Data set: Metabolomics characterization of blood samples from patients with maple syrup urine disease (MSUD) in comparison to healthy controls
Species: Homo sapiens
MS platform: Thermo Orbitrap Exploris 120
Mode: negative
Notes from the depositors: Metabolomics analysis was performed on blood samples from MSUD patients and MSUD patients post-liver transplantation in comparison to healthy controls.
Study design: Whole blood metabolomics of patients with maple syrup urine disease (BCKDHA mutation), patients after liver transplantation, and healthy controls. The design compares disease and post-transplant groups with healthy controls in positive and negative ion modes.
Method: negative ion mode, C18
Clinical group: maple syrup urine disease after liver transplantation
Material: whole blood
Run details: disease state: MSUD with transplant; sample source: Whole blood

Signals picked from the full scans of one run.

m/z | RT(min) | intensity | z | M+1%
840.576 | 2.89 | 7.5e6 | 1 | 53
89.024 | 2.89 | 1.2e6 | - | -
885.550 | 2.90 | 3.5e6 | 1 | 52
826.561 | 2.91 | 1.3e6 | - | -
89.024 | 2.91 | 1.2e6 | 1 | 4
465.304 | 2.93 | 3.3e6 | 1 | 27
747.566 | 2.93 | 1.0e6 | 1 | 47
842.519 | 2.94 | 1.2e6 | - | -
738.508 | 2.96 | 8.1e6 | - | -
764.524 | 2.96 | 6.7e6 | 1 | 46
746.514 | 2.96 | 1.3e6 | 1 | 51
776.561 | 2.96 | 1.2e6 | 1 | 45
89.024 | 2.96 | 1.0e6 | - | -
740.514 | 2.96 | 9.8e5 | - | -
126.965 | 2.96 | 1.1e6 | - | -
739.512 | 2.97 | 3.7e6 | - | -
788.545 | 2.99 | 1.8e6 | 1 | 45
134.895 | 2.99 | 7.9e5 | - | -
836.545 | 3.00 | 3.6e6 | 1 | 50
100.934 | 3.04 | 5.1e6 | - | -
876.597 | 3.04 | 1.3e6 | - | -
126.965 | 3.04 | 1.2e6 | - | -
810.529 | 3.04 | 3.3e7 | 1 | 48
90.059 | 3.04 | 1.7e6 | - | -
832.571 | 3.04 | 1.7e6 | 1 | 50
90.171 | 3.04 | 7.9e5 | - | -
130.944 | 3.05 | 4.1e6 | - | -
297.153 | 3.05 | 1.1e6 | 1 | 19
100.934 | 3.06 | 5.4e6 | - | -
100.934 | 3.07 | 5.3e6 | - | -
89.024 | 3.08 | 9.1e5 | - | -
751.548 | 3.11 | 1.8e6 | - | -
505.375 | 3.12 | 1.1e6 | - | -
750.545 | 3.14 | 3.8e6 | - | -
311.296 | 3.14 | 1.2e6 | - | -
798.529 | 3.15 | 1.4e6 | 1 | 47
89.024 | 3.15 | 1.1e6 | 1 | 5
126.965 | 3.16 | 1.2e6 | - | -
802.560 | 3.16 | 4.4e6 | 1 | 50
816.575 | 3.17 | 3.1e7 | 1 | 49
90.731 | 3.17 | 1.6e6 | - | -
830.556 | 3.17 | 1.1e6 | - | -
90.843 | 3.17 | 7.7e5 | - | -
818.582 | 3.18 | 4.1e6 | - | -
100.934 | 3.19 | 3.0e6 | - | -
126.965 | 3.20 | 1.2e6 | - | -
100.934 | 3.22 | 2.7e6 | - | -
78.919 | 3.22 | 8.9e5 | - | -
740.524 | 3.23 | 5.1e6 | - | -
89.024 | 3.24 | 1.2e6 | - | -
100.934 | 3.27 | 3.3e6 | - | -
741.527 | 3.27 | 2.3e6 | - | -
714.508 | 3.28 | 4.5e6 | 1 | 42
843.595 | 3.29 | 2.1e6 | - | -
89.024 | 3.29 | 1.3e6 | - | -
774.545 | 3.29 | 8.0e5 | - | -
748.529 | 3.31 | 7.8e6 | - | -
842.592 | 3.31 | 4.4e6 | - | -
202.079 | 3.31 | 2.5e6 | - | -
836.545 | 3.31 | 1.4e6 | - | -
78.919 | 3.31 | 8.9e5 | - | -
80.917 | 3.31 | 8.7e5 | - | -
787.533 | 3.31 | 8.6e5 | - | -
834.587 | 3.32 | 1.0e6 | 1 | 55
749.532 | 3.34 | 3.9e6 | - | -
787.597 | 3.34 | 1.0e6 | - | -
213.015 | 3.35 | 1.4e6 | - | -
722.513 | 3.36 | 8.8e6 | 1 | 45
786.529 | 3.36 | 1.9e6 | - | -
832.571 | 3.36 | 1.2e6 | 1 | 49
782.534 | 3.36 | 8.9e5 | - | -
732.519 | 3.37 | 1.1e6 | 1 | 47
89.024 | 3.38 | 1.5e6 | - | -
761.581 | 3.39 | 1.3e7 | 1 | 44
747.566 | 3.39 | 1.7e6 | - | -
730.503 | 3.39 | 1.0e6 | 1 | 46
748.568 | 3.42 | 8.0e5 | 1 | 25
126.965 | 3.45 | 1.2e6 | - | -
826.597 | 3.46 | 8.3e5 | - | -
100.934 | 3.47 | 3.5e6 | - | -
700.529 | 3.47 | 1.2e6 | - | -
812.545 | 3.49 | 1.4e6 | 1 | 51
405.304 | 3.49 | 2.0e6 | - | -
100.934 | 3.50 | 3.4e6 | - | -
100.934 | 3.53 | 3.7e6 | - | -
202.079 | 3.54 | 2.4e6 | - | -
213.015 | 3.55 | 1.4e6 | - | -
127.001 | 3.55 | 7.8e5 | - | -
767.543 | 3.56 | 1.1e6 | - | -
100.934 | 3.56 | 3.7e6 | - | -
141.017 | 3.57 | 5.1e6 | - | -
766.539 | 3.57 | 2.3e6 | - | -
105.017 | 3.59 | 1.0e6 | - | -
145.963 | 3.61 | 3.5e6 | - | -
105.017 | 3.61 | 2.8e6 | - | -
100.934 | 3.61 | 4.4e6 | - | -
89.024 | 3.61 | 1.6e6 | - | -
130.944 | 3.62 | 3.4e6 | 1 | 1
146.966 | 3.62 | 9.5e5 | - | -
100.934 | 3.63 | 4.4e6 | - | -
158.939 | 3.63 | 1.9e6 | - | -
217.035 | 3.63 | 1.1e6 | - | -
219.027 | 3.63 | 2.4e6 | 1 | 2
105.017 | 3.64 | 5.1e6 | - | -
218.031 | 3.64 | 3.5e6 | - | -
104.021 | 3.64 | 2.5e6 | - | -
160.936 | 3.64 | 2.3e6 | - | -
262.038 | 3.64 | 2.1e6 | - | -
217.035 | 3.64 | 1.8e6 | 1 | 1
263.034 | 3.64 | 1.4e6 | - | -
261.042 | 3.64 | 1.3e6 | - | -
203.035 | 3.64 | 1.2e6 | - | -
202.038 | 3.64 | 8.4e5 | 1 | 3
238.892 | 3.67 | 1.2e6 | - | -
96.960 | 3.68 | 8.9e5 | - | -
202.079 | 3.70 | 2.0e6 | - | -
160.936 | 3.72 | 1.6e6 | - | -
126.965 | 3.75 | 9.3e5 | - | -
141.017 | 3.77 | 1.7e6 | - | -
126.965 | 3.79 | 9.5e5 | - | -
160.936 | 3.83 | 1.3e6 | - | -
160.936 | 3.85 | 1.4e6 | - | -
141.017 | 3.85 | 1.4e6 | - | -
160.936 | 3.87 | 1.4e6 | - | -
116.929 | 3.89 | 8.7e5 | - | -
160.936 | 3.91 | 1.4e6 | - | -
141.017 | 3.92 | 1.2e6 | - | -
126.965 | 3.94 | 9.3e5 | - | -
141.017 | 3.97 | 1.1e6 | - | -
116.929 | 3.99 | 1.0e6 | - | -
126.965 | 4.02 | 8.5e5 | - | -
116.929 | 4.04 | 1.1e6 | - | -
160.936 | 4.04 | 1.2e6 | - | -
116.929 | 4.04 | 1.1e6 | - | -
126.965 | 4.06 | 8.9e5 | - | -
116.929 | 4.08 | 1.1e6 | - | -
126.965 | 4.09 | 9.5e5 | - | -
116.929 | 4.10 | 1.1e6 | - | -
160.936 | 4.11 | 1.1e6 | - | -
126.965 | 4.11 | 9.3e5 | - | -
160.936 | 4.17 | 1.1e6 | - | -
116.929 | 4.18 | 1.2e6 | - | -
116.929 | 4.22 | 1.3e6 | - | -
160.936 | 4.25 | 1.1e6 | - | -
116.929 | 4.25 | 1.4e6 | - | -
235.974 | 4.25 | 8.5e5 | - | -
116.929 | 4.28 | 1.3e6 | - | -
160.936 | 4.29 | 1.0e6 | 1 | 1
160.936 | 4.32 | 1.1e6 | - | -
116.929 | 4.33 | 1.4e6 | - | -
116.929 | 4.35 | 1.5e6 | - | -
145.963 | 4.36 | 3.2e6 | - | -
202.079 | 4.36 | 2.1e6 | - | -
160.936 | 4.41 | 1.1e6 | - | -
116.929 | 4.44 | 1.6e6 | - | -
126.965 | 4.45 | 1.0e6 | - | -
160.936 | 4.46 | 1.1e6 | - | -
116.929 | 4.46 | 1.8e6 | - | -
235.974 | 4.48 | 2.2e6 | - | -
116.929 | 4.49 | 1.8e6 | - | -
126.965 | 4.49 | 9.8e5 | - | -
160.936 | 4.56 | 1.1e6 | - | -
217.003 | 4.56 | 8.4e5 | - | -
236.971 | 4.56 | 8.9e5 | - | -
116.929 | 4.57 | 2.0e6 | - | -
116.929 | 4.58 | 2.0e6 | - | -
202.079 | 4.59 | 2.2e6 | - | -
116.929 | 4.62 | 2.1e6 | - | -
202.079 | 4.63 | 2.3e6 | - | -
145.963 | 4.63 | 3.3e6 | - | -
234.976 | 4.64 | 2.7e6 | - | -
236.971 | 4.64 | 1.1e6 | - | -
145.963 | 4.67 | 3.3e6 | - | -
236.971 | 4.67 | 1.1e6 | - | -
116.929 | 4.68 | 2.1e6 | - | -
217.003 | 4.69 | 9.4e5 | - | -
160.936 | 4.69 | 1.1e6 | 1 | 10
236.971 | 4.72 | 1.2e6 | - | -
236.971 | 4.74 | 1.2e6 | - | -
116.929 | 4.75 | 2.4e6 | - | -
145.963 | 4.76 | 3.3e6 | - | -
236.971 | 4.76 | 1.2e6 | - | -
234.976 | 4.79 | 3.5e6 | - | -
160.936 | 4.81 | 1.1e6 | - | -
236.971 | 4.81 | 1.3e6 | - | -
145.963 | 4.83 | 3.3e6 | - | -
160.936 | 4.84 | 1.1e6 | - | -
145.963 | 4.85 | 3.2e6 | - | -
234.976 | 4.86 | 3.5e6 | - | -
202.079 | 4.88 | 2.3e6 | 1 | 19
126.965 | 4.88 | 1.0e6 | - | -
116.929 | 4.89 | 2.5e6 | - | -
145.963 | 4.90 | 3.3e6 | - | -
236.971 | 4.90 | 1.4e6 | - | -
160.936 | 4.90 | 1.1e6 | - | -
234.976 | 4.91 | 3.7e6 | - | -
116.929 | 4.91 | 2.4e6 | - | -
145.963 | 4.93 | 3.3e6 | - | -
160.936 | 4.93 | 1.1e6 | - | -
202.079 | 4.95 | 2.3e6 | - | -
116.929 | 4.98 | 2.5e6 | - | -
